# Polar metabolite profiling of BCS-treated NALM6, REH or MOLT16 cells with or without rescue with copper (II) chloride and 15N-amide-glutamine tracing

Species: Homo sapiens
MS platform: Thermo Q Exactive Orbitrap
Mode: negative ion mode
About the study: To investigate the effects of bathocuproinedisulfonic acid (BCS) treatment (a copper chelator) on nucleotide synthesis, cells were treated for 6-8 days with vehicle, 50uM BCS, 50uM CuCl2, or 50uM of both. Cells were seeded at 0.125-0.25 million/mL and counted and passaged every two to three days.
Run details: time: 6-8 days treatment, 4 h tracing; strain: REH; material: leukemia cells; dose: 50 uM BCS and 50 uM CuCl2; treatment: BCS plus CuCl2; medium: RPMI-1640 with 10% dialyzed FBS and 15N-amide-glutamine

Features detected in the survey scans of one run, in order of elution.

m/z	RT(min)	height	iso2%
347.039	9.94	2.6e6	-
71.014	9.94	7.4e5	-
343.021	9.94	6.3e5	-
306.066	9.94	5.1e5	-
144.032	9.94	4.6e5	-
175.086	9.94	4.2e5	-
124.042	9.94	3.1e5	-
197.979	9.94	2.8e5	-
192.989	9.94	2.3e5	-
154.998	9.94	2.1e5	-
83.025	9.94	2.1e5	-
362.054	9.94	1.8e5	-
678.074	9.94	1.7e5	-
151.995	9.94	1.7e5	-
259.058	9.96	5.4e5	-
566.981	9.96	2.5e5	-
99.009	9.97	1.9e6	-
413.067	9.97	7.2e5	-
364.070	9.97	3.8e5	-
258.985	9.97	2.6e5	-
172.959	9.97	2.4e5	-
318.047	9.97	1.7e5	-
309.047	9.97	1.6e5	-
363.034	9.98	2.5e6	-
291.084	9.98	9.0e5	-
335.044	9.98	3.9e5	-
359.063	9.98	2.4e5	-
385.016	9.98	2.3e5	-
446.034	9.99	5.7e5	-
72.993	9.99	4.7e5	-
717.065	9.99	3.2e5	-
136.042	9.99	2.8e5	-
179.047	9.99	2.6e5	-
259.978	9.99	2.0e5	-
410.103	9.99	1.8e5	-
119.000	9.99	1.7e5	-
319.031	10.01	8.3e5	-
157.125	10.01	3.3e5	-
98.025	10.01	3.2e5	-
364.038	10.01	2.7e5	-
193.063	10.01	2.6e5	-
414.070	10.01	2.0e5	-
407.084	10.01	1.8e5	-
275.042	10.04	1.3e6	5
189.053	10.04	5.1e5	-
213.003	10.04	4.6e5	-
129.032	10.04	4.1e5	-
294.994	10.04	2.7e5	-
263.041	10.04	2.7e5	-
289.021	10.04	2.6e5	-
219.176	10.04	2.1e5	-
433.073	10.04	2.0e5	-
381.084	10.04	1.9e5	-
198.005	10.04	1.7e5	-
155.037	10.04	1.7e5	-
267.073	10.06	3.4e5	-
339.049	10.06	2.5e5	-
458.041	10.06	1.8e5	-
476.071	10.06	1.1e6	-
249.062	10.06	3.0e5	-
110.993	10.06	2.8e5	-
232.047	10.06	2.5e5	-
229.036	10.06	2.1e5	-
201.983	10.06	1.9e5	-
83.014	10.09	1.5e6	-
88.012	10.09	4.6e5	-
175.088	10.09	2.2e5	-
168.985	10.09	1.9e5	-
529.086	10.09	1.8e5	-
426.023	10.11	1.8e6	-
160.042	10.11	3.9e5	-
355.053	10.11	1.7e5	-
142.016	10.11	1.7e5	-
428.017	10.13	1.1e6	-
274.058	10.14	7.6e5	-
382.081	10.14	6.2e5	-
457.057	10.14	4.2e5	-
190.950	10.14	2.4e5	-
146.984	10.14	2.3e5	-
81.046	10.14	2.1e5	-
346.057	10.14	1.7e5	-
353.054	10.14	1.7e5	-
339.058	10.16	7.9e5	-
128.001	10.16	7.8e5	-
303.531	10.16	6.7e5	-
147.025	10.16	6.7e5	-
610.075	10.16	3.4e5	-
100.988	10.16	2.2e5	-
566.114	10.16	2.0e5	-
128.982	10.16	1.8e5	-
318.095	10.18	1.8e5	-
146.019	10.18	5.1e5	-
73.030	10.18	4.5e5	-
314.042	10.18	2.4e5	-
311.063	10.18	2.0e5	-
350.976	10.18	1.6e5	-
381.543	10.20	1.8e5	-
191.029	10.21	9.8e5	-
303.032	10.21	7.7e5	-
302.534	10.21	6.4e5	-
191.092	10.21	4.4e5	-
147.079	10.21	3.9e5	-
91.022	10.21	2.9e5	-
147.020	10.21	2.7e5	-
317.050	10.21	2.0e5	-
346.047	10.21	1.8e5	-
481.040	10.21	1.6e5	-
146.977	10.21	1.6e5	-
279.940	10.23	1.0e6	-
365.054	10.23	5.1e5	-
427.024	10.23	2.7e5	-
398.058	10.23	1.9e5	-
279.948	10.23	1.8e5	-
71.014	10.23	2.8e6	-
147.036	10.23	1.1e6	-
609.074	10.23	1.1e6	-
129.025	10.23	7.4e5	-
129.016	10.23	7.3e5	-
465.089	10.23	3.2e5	-
351.094	10.23	3.1e5	-
217.036	10.23	3.0e5	-
361.019	10.25	1.8e6	-
147.025	10.26	1.1e6	-
208.047	10.26	7.2e5	-
168.992	10.26	6.5e5	-
102.028	10.26	4.5e5	-
186.954	10.26	3.1e5	-
100.988	10.26	2.2e5	-
427.030	10.26	1.9e5	-
293.013	10.26	1.9e5	-
198.987	10.26	1.8e5	-
253.051	10.26	1.7e5	-
89.025	10.28	2.7e6	-
75.009	10.28	2.6e6	-
443.014	10.28	2.1e6	-
379.029	10.28	1.3e6	-
599.021	10.28	9.4e5	-
73.030	10.28	9.2e5	-
89.013	10.28	4.0e5	-
422.076	10.28	3.7e5	-
426.007	10.28	3.1e5	-
401.085	10.28	2.8e5	-
530.101	10.28	2.7e5	-
177.005	10.28	2.5e5	-
362.022	10.28	2.5e5	-
233.007	10.28	2.5e5	-
233.155	10.28	1.7e5	-
655.060	10.30	2.5e5	-
119.037	10.30	2.1e6	-
218.031	10.30	1.5e6	-
278.948	10.30	8.5e5	-
396.971	10.30	4.1e5	-
461.025	10.30	4.0e5	-
216.020	10.30	3.2e5	-
513.094	10.30	2.1e5	-
382.065	10.30	2.0e5	-
262.057	10.30	2.0e5	-
367.071	10.30	1.9e5	-
232.946	10.30	1.7e5	-
394.042	10.30	1.7e5	-
441.051	10.32	2.3e6	-
425.004	10.32	2.2e6	-
421.074	10.32	1.7e6	-
520.992	10.32	8.0e5	-
502.982	10.32	6.7e5	10
635.042	10.32	6.6e5	-
619.082	10.32	3.0e5	-
131.000	10.33	2.0e6	-
88.012	10.33	1.8e6	-
217.017	10.33	1.1e6	-
341.073	10.33	1.0e6	-
617.031	10.33	1.0e6	17
143.000	10.33	1.0e6	-
601.072	10.33	5.7e5	-
512.091	10.33	3.6e5	-
505.032	10.33	3.3e5	-
487.022	10.33	3.1e5	-
299.039	10.33	2.8e5	-
86.988	10.33	2.3e5	-
653.052	10.33	2.1e5	-
173.027	10.33	1.9e5	-
250.987	10.33	1.8e5	-
243.026	10.33	1.8e5	-
185.988	10.33	1.8e5	-
381.080	10.35	2.0e5	-
211.035	10.35	1.4e6	-
161.011	10.35	9.7e5	-
100.012	10.35	6.7e5	-
401.031	10.35	2.8e5	-
377.035	10.35	2.5e5	-
457.024	10.35	2.4e5	-
583.061	10.35	2.4e5	-
87.031	10.35	2.2e5	-
189.053	10.35	2.2e5	-
301.018	10.35	2.1e5	-
209.112	10.35	2.0e5	-
430.062	10.37	2.2e5	-
131.025	10.38	1.2e6	-
147.026	10.38	1.1e6	-
539.002	10.38	4.1e5	-
86.001	10.38	3.0e5	-
140.985	10.38	2.5e5	-
425.017	10.38	2.1e5	-
558.096	10.38	2.1e5	-
98.967	10.38	1.9e5	-
235.027	10.38	1.8e5	-
407.083	10.38	1.8e5	-
375.069	10.38	1.7e5	-
423.040	10.40	2.5e6	-
152.982	10.40	2.3e6	-
381.049	10.40	2.2e6	-
335.043	10.40	1.7e6	-
363.038	10.40	1.5e6	-
586.993	10.40	1.5e6	-
364.991	10.40	1.4e6	-
405.029	10.40	1.2e6	-
343.029	10.40	1.1e6	-
361.039	10.40	9.2e5	-
229.987	10.40	8.3e5	-
281.028	10.40	7.9e5	-
350.976	10.40	6.6e5	-
602.988	10.40	6.3e5	-
426.938	10.40	6.1e5	-
337.042	10.40	6.0e5	-
362.042	10.40	5.4e5	-
380.052	10.40	5.3e5	-
605.004	10.40	5.2e5	-
276.988	10.40	4.9e5	-
275.014	10.40	4.8e5	-
213.003	10.40	4.7e5	-
251.018	10.40	4.5e5	-
334.047	10.40	4.0e5	-
362.994	10.40	3.8e5	-
353.054	10.40	3.7e5	-
128.982	10.40	3.5e5	-
355.052	10.40	3.0e5	-
439.014	10.40	2.9e5	-
263.018	10.40	2.9e5	-
172.027	10.40	2.7e5	-
637.049	10.40	2.5e5	-
392.051	10.40	2.4e5	-
157.016	10.40	2.3e5	-
351.038	10.40	2.1e5	-
436.997	10.40	2.0e5	-
421.003	10.40	2.0e5	-
366.068	10.43	8.1e5	-
147.079	10.43	3.9e5	-
119.000	10.43	3.7e5	-
504.010	10.43	3.7e5	-
633.026	10.43	2.7e5	-
289.068	10.43	2.3e5	-
114.021	10.43	1.9e5	-
81.046	10.43	1.8e5	-
294.084	10.44	7.2e5	-
141.021	10.45	2.4e5	-
152.037	10.45	1.7e5	-
424.055	10.45	1.7e5	-
349.034	10.45	1.6e5	-
602.988	10.47	4.0e5	-
439.036	10.47	4.0e5	-
184.026	10.47	1.2e6	-
421.025	10.47	9.1e5	-
183.972	10.47	4.4e5	-
368.009	10.47	3.7e5	-
163.033	10.47	3.4e5	-
518.976	10.47	3.3e5	-
574.091	10.47	2.6e5	-
615.016	10.47	2.4e5	-
118.053	10.47	1.8e5	-
440.999	10.49	1.0e6	-
233.012	10.50	5.5e5	-
520.005	10.50	2.3e5	-
325.078	10.50	2.0e5	-
232.015	10.50	1.9e5	-
536.987	10.50	1.7e5	-
422.989	10.52	3.7e5	-
189.022	10.52	5.8e5	-
400.046	10.52	5.5e5	-
227.962	10.52	4.2e5	-
166.016	10.52	4.1e5	-
438.983	10.52	4.0e5	-
140.037	10.52	3.6e5	-
452.994	10.52	2.6e5	-
631.011	10.52	1.8e5	-
456.994	10.54	2.8e5	33
437.019	10.55	2.4e6	-
459.001	10.55	5.3e5	-
310.989	10.55	2.5e5	-
98.967	10.55	1.8e5	-
247.968	10.55	1.7e5	-
480.983	10.55	1.6e5	-
228.997	10.57	1.7e6	-
453.994	10.57	5.4e5	-
232.047	10.57	2.2e5	-
229.013	10.57	2.1e5	-
201.983	10.57	1.7e5	-
154.982	10.60	3.8e5	-
122.026	10.60	2.2e5	-
266.999	10.60	2.0e5	-
201.005	10.62	1.3e6	-
246.976	10.62	2.8e5	-
170.047	10.62	2.0e5	-
205.000	10.62	1.9e5	-
467.046	10.62	1.8e5	-
302.052	10.66	2.2e6	-
103.004	10.67	5.6e5	-
333.060	10.67	4.5e5	-
116.037	10.67	2.6e5	-
259.023	10.69	6.6e5	-
323.063	10.69	7.3e5	-
88.988	10.69	7.1e5	-
407.084	10.72	1.7e5	-
221.061	10.74	3.7e5	-
303.056	10.74	3.2e5	-
379.966	10.74	2.5e5	-
360.027	10.76	2.6e5	-
258.986	10.76	1.6e5	-
361.023	10.77	1.0e6	-
376.022	10.77	8.5e5	-
385.027	10.77	2.5e5	-
305.033	10.77	1.9e5	-
351.038	10.79	1.2e6	-
369.032	10.79	5.5e5	-
99.009	10.79	1.6e6	-
394.032	10.79	9.3e5	-
243.063	10.79	5.3e5	-
348.027	10.79	5.2e5	-
106.024	10.79	4.9e5	-
161.047	10.79	3.5e5	-
387.043	10.79	2.7e5	-
332.032	10.79	2.6e5	-
309.047	10.79	1.8e5	-
116.985	10.79	1.8e5	-
333.028	10.81	1.1e6	-
319.012	10.82	2.1e6	3
349.023	10.82	1.7e6	-
578.961	10.82	1.5e6	14
362.006	10.82	8.0e5	-
100.041	10.82	6.5e5	-
318.016	10.82	5.4e5	-
275.022	10.82	4.5e5	-
198.987	10.82	3.6e5	-
407.009	10.82	3.4e5	-
350.042	10.82	2.9e5	-
247.027	10.82	2.1e5	-
352.042	10.82	1.9e5	-
107.025	10.82	1.7e5	-
350.074	10.84	1.9e5	-
273.074	10.84	1.3e6	-
345.058	10.84	1.1e6	-
172.959	10.84	2.3e5	-
258.985	10.84	2.2e5	-
317.033	10.86	2.6e5	-
359.007	10.87	3.1e5	-
335.976	10.87	2.4e5	-
356.063	10.87	2.0e5	-
283.058	10.87	1.6e5	-
192.053	10.89	9.6e5	-
465.089	10.89	9.2e5	-
381.982	10.89	4.8e5	-
236.042	10.89	2.5e5	-
307.031	10.89	2.1e5	-
213.053	10.89	1.8e5	-
193.036	10.89	1.8e5	-
392.029	10.89	1.7e5	-
257.042	10.89	1.7e5	-
365.037	10.91	1.9e6	8
351.021	10.91	1.8e5	-
170.995	10.92	9.9e5	-
88.988	10.92	7.8e5	-
381.032	10.92	2.4e5	-
185.988	10.92	2.3e5	-
136.035	10.94	1.3e6	-
338.074	10.94	4.9e5	-
289.034	10.94	4.7e5	-
266.089	10.94	4.0e5	-
118.016	10.94	3.2e5	-
199.992	10.94	1.9e5	-
389.018	10.96	6.2e5	-
392.017	10.97	1.7e6	-
237.026	10.97	2.5e5	-
388.022	10.97	1.9e5	-
146.011	10.99	2.4e5	-
149.011	10.99	2.3e5	-
201.053	10.99	2.1e5	-
78.959	10.99	1.9e5	-
537.056	10.99	1.6e5	-
365.085	11.01	1.1e6	-
208.047	11.02	4.2e5	-
310.989	11.02	4.2e5	-
207.005	11.02	3.1e5	-
219.176	11.02	2.5e5	-
143.109	11.02	2.4e5	-
306.084	11.02	2.0e5	-
311.063	11.02	1.7e5	-
165.021	11.04	3.1e5	-
199.172	11.04	2.0e5	-
439.023	11.04	1.9e5	-
257.982	11.06	1.2e6	-
602.989	11.06	5.6e5	-
